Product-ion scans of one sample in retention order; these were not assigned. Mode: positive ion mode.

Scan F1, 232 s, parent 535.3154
VS (over 50%) at m/z 89.060; 133.086; 177.111.
S (15 to 50%) at m/z 117.090; 221.139; 327.203.
M (4 to 15%) at m/z 199.123; 219.121; 243.149; 265.166; 283.175; 408.143; 489.455; 530.150.

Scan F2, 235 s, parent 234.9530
VS (over 50%) at m/z 234.952.
S (15 to 50%) at m/z 198.931; 200.955; 216.939.
M (4 to 15%) at m/z 183.011; 193.948; 195.992; 202.952; 209.068; 213.118; 217.942; 225.064; 232.088.
W (up to 4%) at m/z 187.806.

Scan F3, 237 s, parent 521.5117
VS (over 50%) at m/z 498.497; 507.498.
S (15 to 50%) at m/z 133.086; 233.069; 251.081; 321.931; 324.809; 324.877; 349.119; 451.516; 453.946; 493.755; 507.746; 508.003.

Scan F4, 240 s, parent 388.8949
VS (over 50%) at m/z 370.877.
S (15 to 50%) at m/z 181.066; 234.895; 256.882; 263.883; 273.854; 284.887; 316.849; 332.867; 350.866; 352.873; 356.196; 358.371; 386.892.

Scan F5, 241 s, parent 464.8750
VS (over 50%) at m/z 350.878; 368.893; 393.830; 410.841; 428.848; 446.855; 464.878.
S (15 to 50%) at m/z 137.062; 194.056; 263.884; 330.843; 356.810; 392.836; 447.234.

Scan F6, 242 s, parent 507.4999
VS (over 50%) at m/z 133.086; 151.075; 174.073; 175.082; 177.114; 296.874; 324.037; 395.474; 395.973; 454.786; 457.828; 498.488; 498.944; 499.519.

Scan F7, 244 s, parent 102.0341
VS (over 50%) at m/z 84.959.
S (15 to 50%) at m/z 88.023; 89.020.
M (4 to 15%) at m/z 97.025.

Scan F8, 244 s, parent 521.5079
VS (over 50%) at m/z 507.503.
S (15 to 50%) at m/z 177.111; 498.487; 516.499; 519.237.
M (4 to 15%) at m/z 89.061; 287.844; 349.897; 378.089; 446.876; 498.988; 506.174; 507.991; 511.674.

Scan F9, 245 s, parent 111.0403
VS (over 50%) at m/z 87.006; 88.023; 97.028.
S (15 to 50%) at m/z 79.017; 99.015; 100.032; 109.037.
M (4 to 15%) at m/z 92.107.

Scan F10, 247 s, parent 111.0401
VS (over 50%) at m/z 88.023.
S (15 to 50%) at m/z 91.027; 97.011; 97.030; 100.896.
M (4 to 15%) at m/z 97.123.

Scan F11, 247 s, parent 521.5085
VS (over 50%) at m/z 507.502; 507.992.
S (15 to 50%) at m/z 133.083; 167.072; 174.079; 177.110; 177.990; 244.135; 260.070; 311.916; 435.815; 498.492; 498.993; 510.819.

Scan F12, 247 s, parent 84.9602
VS (over 50%) at m/z 84.961.

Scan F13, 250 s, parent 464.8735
VS (over 50%) at m/z 368.899; 428.851; 446.872; 464.875.
S (15 to 50%) at m/z 120.081; 148.994; 314.871; 350.873; 359.876; 392.830; 393.842; 410.840; 421.343; 430.855.

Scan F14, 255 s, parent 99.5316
VS (over 50%) at m/z 88.024.
S (15 to 50%) at m/z 97.031.
M (4 to 15%) at m/z 80.992; 97.004.

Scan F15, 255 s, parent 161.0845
VS (over 50%) at m/z 143.998.
S (15 to 50%) at m/z 84.965; 125.989; 152.076.
M (4 to 15%) at m/z 83.087; 97.997; 161.081.

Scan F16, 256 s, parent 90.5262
VS (over 50%) at m/z 79.020; 79.519; 88.022; 88.524.
S (15 to 50%) at m/z 90.526.
M (4 to 15%) at m/z 85.388.

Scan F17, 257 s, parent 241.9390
VS (over 50%) at m/z 177.931; 191.019; 196.911; 223.933; 230.927; 239.939.
S (15 to 50%) at m/z 104.974; 154.986; 180.967; 184.203; 200.945; 202.948; 233.020; 234.067.

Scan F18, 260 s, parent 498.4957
VS (over 50%) at m/z 393.192; 428.836; 439.169; 452.149; 470.814; 491.273; 496.310; 498.494.
S (15 to 50%) at m/z 103.075; 167.011; 283.071; 330.197; 440.956; 446.828.

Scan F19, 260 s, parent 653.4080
VS (over 50%) at m/z 653.407.
M (4 to 15%) at m/z 133.081; 181.110; 195.103; 205.056; 247.878; 302.913; 331.894; 365.311; 375.079; 458.819; 492.589; 495.829; 534.514.

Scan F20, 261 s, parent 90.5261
VS (over 50%) at m/z 88.023.
S (15 to 50%) at m/z 79.016; 87.002.
M (4 to 15%) at m/z 79.556.

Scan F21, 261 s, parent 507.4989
VS (over 50%) at m/z 498.497; 507.496.
M (4 to 15%) at m/z 234.955; 292.907; 323.362; 352.879; 395.969; 400.845; 425.334; 428.145; 430.794; 433.939; 451.502; 452.148.

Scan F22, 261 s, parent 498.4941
VS (over 50%) at m/z 498.492.
S (15 to 50%) at m/z 189.130; 205.004; 211.025; 221.109; 239.058; 334.929; 352.991; 400.358; 405.162; 427.808; 450.807; 451.490; 478.933.

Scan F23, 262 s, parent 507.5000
VS (over 50%) at m/z 498.492; 507.498.
S (15 to 50%) at m/z 341.880; 368.968; 383.068; 406.783; 428.871; 453.947; 456.805; 480.498; 498.992; 500.667; 504.090; 505.339.

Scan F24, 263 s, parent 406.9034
VS (over 50%) at m/z 152.072; 214.923; 241.936; 260.915; 287.835; 310.904; 311.892; 319.916; 354.337; 368.885; 388.888; 389.890; 397.995; 404.738.

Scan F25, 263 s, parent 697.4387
VS (over 50%) at m/z 697.436.
S (15 to 50%) at m/z 477.745.
M (4 to 15%) at m/z 202.070; 395.132; 413.089; 413.108; 428.836; 454.871; 461.330; 474.731; 590.396; 593.108; 627.089; 659.354.

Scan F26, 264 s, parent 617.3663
VS (over 50%) at m/z 617.366.
S (15 to 50%) at m/z 87.043; 147.099; 190.085; 242.813; 275.915; 289.087; 410.859; 422.804; 500.515; 550.631; 589.745; 614.873; 615.387.

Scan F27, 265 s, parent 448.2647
VS (over 50%) at m/z 448.264.
S (15 to 50%) at m/z 428.843; 429.856; 440.199.
M (4 to 15%) at m/z 158.100; 180.108; 245.916; 262.919; 278.057; 347.177; 390.334; 410.840; 423.496; 445.973.

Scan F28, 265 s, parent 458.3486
VS (over 50%) at m/z 453.337; 458.348.
S (15 to 50%) at m/z 89.061; 177.111; 191.128; 231.207; 288.093; 421.833; 429.836; 438.336; 439.074; 440.845; 449.714; 456.343.

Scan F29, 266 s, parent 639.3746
VS (over 50%) at m/z 639.372.
M (4 to 15%) at m/z 183.035; 218.975; 293.906; 401.826; 427.171; 443.007; 464.787; 480.740; 484.994; 547.109; 560.797; 602.781; 636.888.

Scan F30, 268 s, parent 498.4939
VS (over 50%) at m/z 87.079; 103.076; 131.070; 177.043; 263.149; 324.973; 337.314; 349.850; 367.100; 425.485; 429.820; 433.482; 455.062; 490.312.

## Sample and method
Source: Homo sapiens
Acquired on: maXis
Extract: ethanol-water 1:1
Clinical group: healthy
Method: C18 reverse phase, ESI positive, maXis
Material: facial skin swab
Dataset: Shiseido skin samples
